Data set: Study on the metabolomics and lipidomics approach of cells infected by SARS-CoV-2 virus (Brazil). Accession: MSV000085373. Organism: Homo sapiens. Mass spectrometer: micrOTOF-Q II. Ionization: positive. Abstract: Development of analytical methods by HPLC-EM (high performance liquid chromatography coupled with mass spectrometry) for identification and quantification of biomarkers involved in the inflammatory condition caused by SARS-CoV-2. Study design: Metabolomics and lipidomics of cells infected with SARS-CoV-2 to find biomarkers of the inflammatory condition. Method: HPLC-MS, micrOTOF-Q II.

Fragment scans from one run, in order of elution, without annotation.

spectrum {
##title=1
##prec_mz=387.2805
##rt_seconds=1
 ProductMz   I(rel) %
=====================
   67.9644         10
   97.0608         17
   98.0656         33
  105.0602         10
  107.9158          7
  108.9848          4
  109.0668         64
  119.0346         13
  121.0611         12
  254.1807         13
  271.2365         18
  273.9487          6
  290.9604         15
  293.0161         11
  310.0357         12
  323.0798          7
  336.9982          9
  351.0081          9
  351.2618         11
  363.9337          9
  387.2862        100
}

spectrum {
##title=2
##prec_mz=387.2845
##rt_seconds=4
 ProductMz   I(rel) %
=====================
   91.0486         13
   95.0790          6
   97.0614         50
   98.0758         15
  109.0567         10
  109.1007         14
  129.0670         11
  253.1623         11
  271.2964         12
  289.1792          6
  299.8685          3
  333.8385         11
  352.2984          9
  355.3741          2
  355.7302          5
  371.8276         10
  383.3106          5
  385.2250          2
  385.3198          3
  387.2820        100
}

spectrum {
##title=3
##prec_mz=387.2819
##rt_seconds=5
 ProductMz   I(rel) %
=====================
   97.0602         36
  105.0678          6
  105.9323          4
  109.0584         23
  111.0351         24
  123.0773         10
  129.0649          8
  143.0864          9
  232.8722         10
  253.1807         10
  271.2097          6
  277.8614         10
  295.1586          2
  327.9249          9
  328.3195          7
  336.9950          3
  387.2814        100
}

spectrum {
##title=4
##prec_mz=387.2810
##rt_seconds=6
 ProductMz   I(rel) %
=====================
   97.0071         13
   98.0251         12
  109.0608         94
  109.8435         18
  111.0826         41
  117.0638         26
  133.0988         20
  242.7806          6
  265.0013         20
  271.2032        100
  281.0085         19
  287.9286         13
  289.2269         27
  304.8557         28
  337.1397         25
  385.3302         14
}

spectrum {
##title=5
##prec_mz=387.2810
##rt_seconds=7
 ProductMz   I(rel) %
=====================
   93.0478         35
  100.8577          8
  101.0525         41
  105.0653         12
  109.0592         25
  119.0830         73
  121.1214         39
  129.0713         32
  133.0963         36
  136.0350         49
  147.0502         17
  221.8423          8
  269.7726         11
  271.0178          5
  271.1992        100
  272.1077         15
  275.7139          8
  276.8876         23
  289.2241         76
  327.8552         28
  334.3002          8
  354.3944         33
  369.9089         33
}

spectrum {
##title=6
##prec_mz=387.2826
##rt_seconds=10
 ProductMz   I(rel) %
=====================
   97.0049          8
   97.0631         49
  109.0729         62
  111.0415         32
  128.0624         36
  129.0566         43
  133.0917         36
  169.8486         21
  175.1459         31
  253.2186         20
  263.2532         27
  271.2062        100
  289.2303         25
  334.8918         22
  335.8311         24
  356.8251         16
  370.8725         33
  385.2321          4
}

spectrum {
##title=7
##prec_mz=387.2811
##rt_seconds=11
 ProductMz   I(rel) %
=====================
   91.0446         25
   97.0643         59
  109.0701         86
  111.0425         58
  270.0918         11
  271.1992        100
  271.7134          9
  290.8441         10
  335.9991          9
  336.1276          3
  371.0168         30
}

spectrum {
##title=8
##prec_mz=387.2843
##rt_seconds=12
 ProductMz   I(rel) %
=====================
   70.9234          4
   93.0665          9
   97.0627         24
   98.0571          8
  105.0686          9
  109.0611         28
  121.0021          2
  121.1292          8
  123.0922          7
  147.1122          7
  253.7630          3
  258.8573         10
  271.2083          4
  272.2064          8
  287.7554          3
  288.0898          2
  289.2257         12
  311.2643          5
  324.1403         10
  335.9178          8
  349.9382          8
  371.0186          3
  372.0056          8
  387.2824        100
}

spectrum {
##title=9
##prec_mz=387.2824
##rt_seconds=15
 ProductMz   I(rel) %
=====================
   95.0744         26
   97.0504         27
  107.0835         19
  107.8814          5
  109.0591        100
  110.0791         35
  110.8895          7
  119.0832         21
  121.0496         10
  123.0819         28
  129.0478         74
  139.1216          8
  144.8448          8
  270.9896         11
  271.2048         25
  289.2110         22
  306.3003          6
  311.0284         32
  323.9742          9
  339.7444         12
  339.9653         11
  351.3228         30
  364.2348         35
  385.4107         22
}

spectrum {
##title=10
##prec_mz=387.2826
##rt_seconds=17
 ProductMz   I(rel) %
=====================
   90.8886          9
   97.0549         18
  101.0554         12
  105.0633         31
  107.0817         10
  109.0581         17
  110.0646         31
  113.0413         12
  115.0453         12
  175.0522          2
  271.2403          8
  289.2941          8
  312.9064         11
  356.0519          8
  387.2834        100
}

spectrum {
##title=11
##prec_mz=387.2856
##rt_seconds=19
 ProductMz   I(rel) %
=====================
   91.0497         25
   97.0601        100
  101.0512         30
  105.0612         42
  107.0801         46
  109.0670         37
  109.1419         11
  109.8521         10
  119.0817          7
  129.0498         17
  253.0502         15
  254.2179          5
  271.2053         30
  272.2143         13
  298.8647         24
  305.0201         18
  347.2797         16
  347.9062         10
  351.0016         17
  364.2185         24
  385.1744          5
}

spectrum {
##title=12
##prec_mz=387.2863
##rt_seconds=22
 ProductMz   I(rel) %
=====================
   91.0540         21
   96.0486          3
   97.0503         22
  101.0564         20
  103.8886          4
  105.0271         22
  109.0625         86
  119.0791         24
  120.1378         16
  121.1092         18
  124.8969          3
  202.2077          8
  271.1905         40
  284.8984          7
  294.9388         20
  305.0434         17
  317.9091          9
  345.9989         23
  355.0738         11
  370.2961         11
  371.0316         11
  387.2920        100
}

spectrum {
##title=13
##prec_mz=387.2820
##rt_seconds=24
 ProductMz   I(rel) %
=====================
   93.0574         41
   97.0751         33
   98.0611         30
   99.0873         40
  106.0909         30
  109.0678         64
  110.0617         26
  129.0576         53
  132.8983         16
  147.0722         35
  232.9886         23
  271.1953        100
  289.0602         20
  290.0208         16
  290.1929         13
  329.1632         15
  385.6502         22
}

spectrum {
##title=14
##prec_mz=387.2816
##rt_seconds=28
 ProductMz   I(rel) %
=====================
   81.0838         30
   91.0514         27
   96.0894         42
   97.0627         65
  101.0675         50
  105.0684         83
  109.0623        100
  110.0817         48
  121.0575         29
  123.0777         41
  135.0729         29
  149.0276         34
  269.7369         14
  273.0992         18
  273.9694         13
  299.6875         16
  302.8891         42
  324.9251         48
  328.2124         36
}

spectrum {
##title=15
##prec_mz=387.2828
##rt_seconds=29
 ProductMz   I(rel) %
=====================
   90.9860         17
   91.9598         58
   97.0568         22
   97.9845         15
  101.0578         41
  105.0546         38
  109.0676        100
  119.0876         34
  129.0486         22
  130.0816         40
  133.0941         61
  270.0773          8
  271.2245         22
  272.9735         13
  308.9871         35
  318.8849         22
  338.0392         17
  349.0675         22
  355.1060         25
  357.0317         10
  369.3025         35
  385.2360         11
  385.7323          6
}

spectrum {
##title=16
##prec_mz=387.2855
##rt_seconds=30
 ProductMz   I(rel) %
=====================
   61.9809          5
   97.0597         84
  109.0672         39
  110.0978          3
  119.1137          6
  150.0752          6
  208.1759          8
  253.1774          6
  270.0782         10
  271.2056         27
  271.8985          6
  274.9071          8
  327.0710         11
  366.7898          5
  367.2057          5
  387.2828        100
}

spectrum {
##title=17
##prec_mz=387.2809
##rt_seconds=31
 ProductMz   I(rel) %
=====================
   91.0451         24
   97.0628         47
  109.0659        100
  109.8632          4
  123.0719         15
  129.0603         21
  145.0917         22
  271.1944         12
  273.9662         24
  275.9670          8
  288.2084         14
  290.2132         49
  293.8603         10
  299.9845         21
  302.1221         19
  310.8845         17
  334.8901         27
  336.3259          3
  346.8462         23
  350.7386          7
  354.0930         22
}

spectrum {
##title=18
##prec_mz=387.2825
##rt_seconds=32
 ProductMz   I(rel) %
=====================
   51.0726         28
   97.0604         99
  105.0650         42
  107.0889         31
  107.9501          8
  109.0669        100
  116.9725         40
  119.0884         40
  129.0527         43
  147.1135         30
  254.1934         27
  267.0506         19
  271.2162          8
  271.9054         34
  280.9561         22
  289.2161         24
  299.0520         34
  313.0911         35
  319.8439         28
  355.0048         31
  355.8207          9
}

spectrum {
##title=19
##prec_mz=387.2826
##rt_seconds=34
 ProductMz   I(rel) %
=====================
   97.0645        100
   98.0657         29
  109.0541         70
  129.0533         37
  253.1933         22
  271.2191         69
  276.7805          8
  288.9831         25
  289.2249         26
  298.9902         13
  317.0808         33
  353.3164         20
  369.1802         29
}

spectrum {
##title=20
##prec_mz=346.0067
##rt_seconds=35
 ProductMz   I(rel) %
=====================
   97.0699         25
  112.0991         43
  113.1018         26
  132.9090         10
  145.9757         10
  241.9777          9
  243.0010         24
  258.0215         20
  260.0333         26
  302.0164        100
  303.0240         21
  327.3560          8
}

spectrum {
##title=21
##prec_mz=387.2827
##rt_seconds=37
 ProductMz   I(rel) %
=====================
   97.0641         60
  105.0714         30
  109.0618        100
  111.0431         26
  119.0785         30
  129.0467         24
  253.1961         26
  255.9180         21
  266.8928         30
  271.2216         13
  292.3204         15
  327.9376          5
  385.3882          6
}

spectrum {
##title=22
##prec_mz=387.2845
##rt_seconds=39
 ProductMz   I(rel) %
=====================
   91.0529          7
   97.0662         32
  105.0713          6
  109.0927         11
  119.1072         13
  266.9969         10
  271.2004         26
  271.3091         14
  272.1965         18
  274.1963          9
  278.2491          9
  289.1088          3
  290.2195         10
  349.0171          9
  351.0012          5
  357.0154          9
  387.2832        100
}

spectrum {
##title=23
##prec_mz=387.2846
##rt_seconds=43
 ProductMz   I(rel) %
=====================
   97.0552         36
  105.0676          9
  107.0107          3
  109.0622         18
  110.0728         10
  203.0813          5
  218.9904          3
  270.9969          3
  271.2105         12
  272.1982         10
  272.8524          3
  288.9112          2
  289.0209          5
  302.7339         10
  329.1792          5
  355.0302         13
  355.2248          2
  369.2084          8
  385.0831          6
  385.2403          2
  385.4340          3
  387.2817        100
}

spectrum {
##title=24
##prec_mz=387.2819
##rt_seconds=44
 ProductMz   I(rel) %
=====================
   97.0616         29
  101.0584         17
  109.0800          4
  109.9516          5
  110.0704          2
  119.0877          6
  121.0571         11
  123.0781         14
  129.0475         10
  143.9940         13
  220.2163          3
  271.1919         15
  272.2021         10
  289.2293         11
  290.1981          6
  297.0794          3
  323.1297          9
  337.0157          8
  369.3479          7
  387.2874        100
}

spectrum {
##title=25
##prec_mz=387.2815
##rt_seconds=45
 ProductMz   I(rel) %
=====================
   93.1160          1
   95.0783          9
   98.0610          9
  101.0588         16
  105.0723         10
  109.0576         32
  114.8890          5
  176.8303          7
  211.1223          3
  265.9395          8
  271.1997         12
  289.2196         12
  299.2028          9
  305.0428         10
  312.6951          3
  317.2537          7
  338.0323          6
  361.2050          9
  363.4117          5
  385.2681         13
  387.2856        100
}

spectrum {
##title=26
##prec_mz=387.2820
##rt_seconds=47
 ProductMz   I(rel) %
=====================
   93.0701         19
   95.0740         16
   97.0589        100
  101.0525         22
  105.0795         12
  109.0606         42
  109.1470          3
  129.0509         15
  168.9286         14
  177.2154         10
  253.1928         14
  271.1991         70
  272.2005          8
  272.3131         12
  289.2727         17
  316.9063          4
  323.8340         18
  337.0020         10
  338.0459          8
  340.1454         14
  369.2979          8
}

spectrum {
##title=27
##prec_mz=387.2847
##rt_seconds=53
 ProductMz   I(rel) %
=====================
   97.0584        100
  107.0840         49
  109.0579         54
  111.0592         46
  120.0871         24
  147.0777         20
  271.2011         31
  294.9723         14
  315.1942         10
  350.2191         23
  356.2149         15
  385.0760          8
}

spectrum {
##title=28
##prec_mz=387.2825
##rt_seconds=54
 ProductMz   I(rel) %
=====================
   97.0587          8
  109.0635         24
  109.1256          6
  110.0832          9
  122.9668          3
  123.0744          3
  180.1973          4
  255.1758         10
  271.2104          7
  272.1966          9
  273.1752          9
  287.0504          5
  323.9818         10
  342.0018          6
  366.9801          2
  385.4200          7
  387.2833        100
}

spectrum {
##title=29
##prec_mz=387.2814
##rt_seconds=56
 ProductMz   I(rel) %
=====================
   97.0592         31
   98.9758          9
  101.0536         25
  105.0643         14
  109.0611        100
  133.0894         31
  141.0573         34
  168.1279         27
  271.2031         54
  272.2152         23
  273.2717         16
  289.2002         38
  290.9864          9
  327.8329         21
  337.0019         31
  367.3299         21
  385.3317         19
}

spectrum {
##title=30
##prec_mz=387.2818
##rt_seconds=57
 ProductMz   I(rel) %
=====================
   91.0432         79
   97.0547        100
  105.0615         53
  107.0818         98
  109.0625         68
  145.0983         81
  159.1174         75
  271.2053         77
  272.2291         85
  287.7897         34
  289.2220         57
  342.8481         92
  363.1667         25
  385.7772         47
}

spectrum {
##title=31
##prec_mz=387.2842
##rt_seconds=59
 ProductMz   I(rel) %
=====================
   97.0650         49
  109.0668        100
  121.0919         11
  123.0777         32
  254.1851         19
  264.9825         40
  270.8587         12
  271.1987         69
  289.2147         34
  312.0233         36
  344.8567         13
  355.0381         31
  358.2169         24
  361.3451         19
  369.1628         21
}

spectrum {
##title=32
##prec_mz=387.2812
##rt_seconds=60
 ProductMz   I(rel) %
=====================
   97.0614        100
  101.0530         25
  107.0798         24
  109.0710         60
  110.0686         31
  123.0785         34
  176.1734         28
  271.2006          8
  272.1967         60
  288.8633         19
  353.9477          7
  369.1494         29
  384.9745          8
  385.3394         19
}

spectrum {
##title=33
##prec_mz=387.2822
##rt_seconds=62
 ProductMz   I(rel) %
=====================
   97.0609         41
  101.0584         15
  109.0495         14
  119.0851         20
  129.0486         16
  239.7358          6
  271.2011          8
  272.1903         14
  283.1973         11
  289.2066         14
  293.8319         10
  303.0296         15
  309.1455         12
  311.0032          9
  369.1360         23
  371.8487         23
  385.2410         10
  385.3585         11
  387.2829        100
}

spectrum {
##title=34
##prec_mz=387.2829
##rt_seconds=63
 ProductMz   I(rel) %
=====================
   91.0515          9
   93.0520          8
   97.0587         32
  101.0511          9
  109.0660         10
  118.0016          3
  123.0777          5
  187.7743          3
  253.2209          3
  256.9007          9
  271.1977         16
  289.2245          8
  296.1893          7
  303.3450          8
  314.9583          6
  330.9070          7
  333.2517          8
  356.2828          5
  368.9570          3
  387.2883        100
}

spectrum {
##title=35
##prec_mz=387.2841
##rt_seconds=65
 ProductMz   I(rel) %
=====================
   97.0606         27
  105.0755         14
  108.0511          4
  109.0781         16
  271.1686         10
  273.2142          2
  281.2540         10
  289.9547         11
  290.8022          2
  295.2279         12
  299.0428         10
  303.0371          8
  310.7562          7
  310.9441          4
  316.2188         14
  329.1759         21
  357.3553          4
  367.0490          5
  387.2803        100
}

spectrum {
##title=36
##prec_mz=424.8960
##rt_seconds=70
 ProductMz   I(rel) %
=====================
  142.0116          9
  152.0103         22
  259.9364         22
  268.8454         22
  270.9948         21
  279.0366         17
  286.9346         13
  288.9185        100
  289.0411         15
  290.9832         18
  296.8771         26
  302.9280         57
  308.9191         21
  318.9185         20
  319.9619         20
  322.9309         31
  327.2322         16
  328.8926         19
  342.9787         20
  344.9807         13
  351.9016          9
  356.9945         13
  362.9796         24
  370.9282         21
  384.9210         11
  389.9793         17
  408.9980         25
  419.9000         18
}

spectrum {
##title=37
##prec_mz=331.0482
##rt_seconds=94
 ProductMz   I(rel) %
=====================
   93.9877          4
  116.9977          6
  268.8887          2
  269.0385         12
  287.0547         21
  288.0541         11
  296.0784          6
  305.0797          7
  314.0966          6
  315.0719         14
  329.2947          2
  331.0516        100
}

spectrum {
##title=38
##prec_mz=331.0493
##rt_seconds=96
 ProductMz   I(rel) %
=====================
  111.9463          6
  116.9826         23
  128.0111         22
  132.0177         19
  268.9365          9
  269.0441          9
  274.7020         12
  286.8058          7
  287.0517        100
  288.0724         12
  288.3432          6
  296.8511          5
  303.0977         23
  305.0725         22
  310.0536         19
}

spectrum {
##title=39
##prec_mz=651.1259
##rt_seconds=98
 ProductMz   I(rel) %
=====================
  117.9339          2
  132.0039          2
  138.0378          2
  170.8766          2
  202.7580          2
  237.2127          2
  269.0464         10
  270.0373          2
  294.0907          2
  296.9758          2
  301.0435          8
  315.0811        100
  315.3408          2
  316.0850         12
  337.0616          3
  354.0371          3
  355.0320          3
  356.0348          2
  357.9904          2
  359.0409         48
  360.0422         11
  361.0564          2
  435.0074          2
  438.9677          2
  487.0280          2
  494.0473          2
  604.4459          2
  651.1263         18
}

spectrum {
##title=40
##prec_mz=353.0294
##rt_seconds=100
 ProductMz   I(rel) %
=====================
  116.9503         49
  121.9555         45
  123.9829         27
  132.0580         48
  262.8257         14
  266.8069         17
  292.0324         78
  293.6803         12
  294.1951         32
  307.0395         53
  309.0239        100
  318.0436         34
  327.2704         25
  351.1255         15
}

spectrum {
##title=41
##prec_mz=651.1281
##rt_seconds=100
 ProductMz   I(rel) %
=====================
  179.0317          2
  269.0459         14
  279.0516          2
  293.0828          4
  293.9753          3
  301.0264          4
  309.1517          3
  314.7475          2
  315.0795        100
  316.0878         24
  317.0881          3
  337.0618          7
  341.0309          4
  357.0283          6
  358.0070          2
  359.0426         53
  360.0455          8
  374.0438          3
  381.6554          4
  389.9597          2
  416.8410          4
  418.9939          2
  525.9936          3
  573.0543          4
  582.9890          3
  590.1212          4
  634.1514          2
  649.5280          2
}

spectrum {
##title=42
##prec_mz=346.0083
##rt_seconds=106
 ProductMz   I(rel) %
=====================
   96.9603          9
   97.0709         51
   99.0999         15
  102.9468         22
  103.1227          3
  110.9810          9
  111.1344          7
  112.1032         51
  113.1044         16
  114.8487          3
  121.8316          7
  127.9670         13
  131.1139          5
  157.0187         26
  171.0200         16
  258.0280         41
  261.8702          2
  277.0342         19
  299.0254          4
  302.0246        100
  303.0262         35
  304.1158         11
  306.9794          4
  311.0143          9
  328.0942         17
}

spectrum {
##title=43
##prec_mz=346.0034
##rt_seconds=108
 ProductMz   I(rel) %
=====================
   97.0688         18
   99.0882         24
   99.9508          9
  102.9689         14
  111.0895         17
  111.9604         12
  112.0915         57
  112.9410          5
  113.1039         13
  114.0747          6
  116.9458         13
  137.9858         10
  142.0293          4
  142.9996         10
  149.9863          8
  156.0769          8
  258.0372         13
  259.0258         14
  262.0135         14
  266.3002          4
  299.0766          7
  301.7411          3
  302.0146        100
  302.8796          3
  303.0165         14
  304.0018          7
  341.7888          3
  346.0070          7
}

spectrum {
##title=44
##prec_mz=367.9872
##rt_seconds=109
 ProductMz   I(rel) %
=====================
   97.0961         18
  102.0491          5
  122.0688         18
  228.7610          3
  264.9830         50
  280.0067         13
  320.0745         13
  324.0011        100
  331.0623          8
  349.0442         12
  364.8456         13
}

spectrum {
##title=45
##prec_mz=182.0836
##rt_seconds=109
 ProductMz   I(rel) %
=====================
   91.0493        100
   91.1136          2
   92.0505         12
   94.0228          4
   95.0484         13
   96.0611          8
  101.0410          5
  103.0419          3
  107.0439         38
  108.0444          9
  112.1106          5
  115.9770          6
  117.0574         12
  118.0303          5
  118.9576          2
  119.0466         75
  119.8684          3
  120.0540         13
  121.0517          4
  123.0391         50
  128.0644          2
  134.0603          2
  136.0750         23
  137.0717          7
  147.0349          5
  159.9612          5
}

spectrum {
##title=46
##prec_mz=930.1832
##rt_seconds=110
 ProductMz   I(rel) %
=====================
  205.8934         11
  293.0851         72
  294.1004         23
  295.0973         45
  297.8571         10
  315.0755        100
  317.0800         17
  331.0481         22
  342.0170         15
  346.6558          7
  348.0656         44
  349.0296         35
  365.3474         17
  373.9594         27
  412.9575         19
  462.5272         18
  629.1600         29
  630.1439         14
  635.9183         10
  638.0900         27
  638.6262          8
  639.0941         46
  640.0974         74
  640.3899         12
  641.2181         26
  643.1261         17
  673.1418         26
  854.1014         10
}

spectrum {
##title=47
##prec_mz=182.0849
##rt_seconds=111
 ProductMz   I(rel) %
=====================
   91.0495        100
   91.1293          2
   92.0568          4
   95.0426         55
   96.8665          4
  102.0407          5
  104.0710          6
  107.0472         62
  108.0477         18
  109.0538          5
  117.0505          6
  118.0668          3
  119.0482         68
  120.0445         18
  121.0690         12
  123.0383         46
  124.0513          3
  135.9467          1
  136.0719         73
  137.1124          3
  147.0406         13
}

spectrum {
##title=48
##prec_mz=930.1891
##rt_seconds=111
 ProductMz   I(rel) %
=====================
  132.0595         28
  150.8078          3
  160.8076          6
  221.0296          6
  293.0940         59
  294.0967         85
  295.0920         19
  315.0799         61
  315.3724          9
  332.0514         17
  337.0822         24
  337.2778          8
  348.0965         17
  348.9947         24
  638.0972         24
  639.0975        100
  640.0891         39
  641.0803         29
}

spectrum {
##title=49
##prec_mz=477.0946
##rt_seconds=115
 ProductMz   I(rel) %
=====================
   97.0687          8
  112.0928         17
  113.9562          7
  116.9369          8
  118.1305          4
  142.9898          6
  257.7628          3
  258.0157         18
  296.0679          6
  300.7019          3
  302.0229         91
  303.0347          6
  325.7269          5
  344.7579          3
  345.6930          3
  346.0116        100
  346.3120          4
  347.0068         12
  347.2148          3
  366.0650          8
  380.8209          2
  394.0041          6
  394.1739          6
  400.9968          9
  421.1020          1
}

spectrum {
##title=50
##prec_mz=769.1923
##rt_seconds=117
 ProductMz   I(rel) %
=====================
   95.8955          2
  102.0488          4
  115.0883          5
  288.0503          3
  293.0981        100
  294.0990         14
  315.0684          3
  331.0535          3
  337.0720          3
  346.9564          2
  353.0208          1
  463.8557          3
  578.1721          2
  634.8740          2
  636.0725          2
  637.1688          2
  638.1146         20
  639.0977          4
  641.0872          1
  651.8330          2
  674.1183          2
  691.4583          3
  694.9893          2
}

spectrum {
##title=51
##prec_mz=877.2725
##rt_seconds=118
 ProductMz   I(rel) %
=====================
  292.7153          3
  292.9043          9
  293.1017        100
  293.3256          6
  294.0982         22
  295.1027          6
  295.2005         16
  295.3264          3
  296.7126          7
  299.7271          4
  315.0792         43
  629.1653         10
  638.0684          6
  644.7042         11
  663.4710          8
  755.8068          4
}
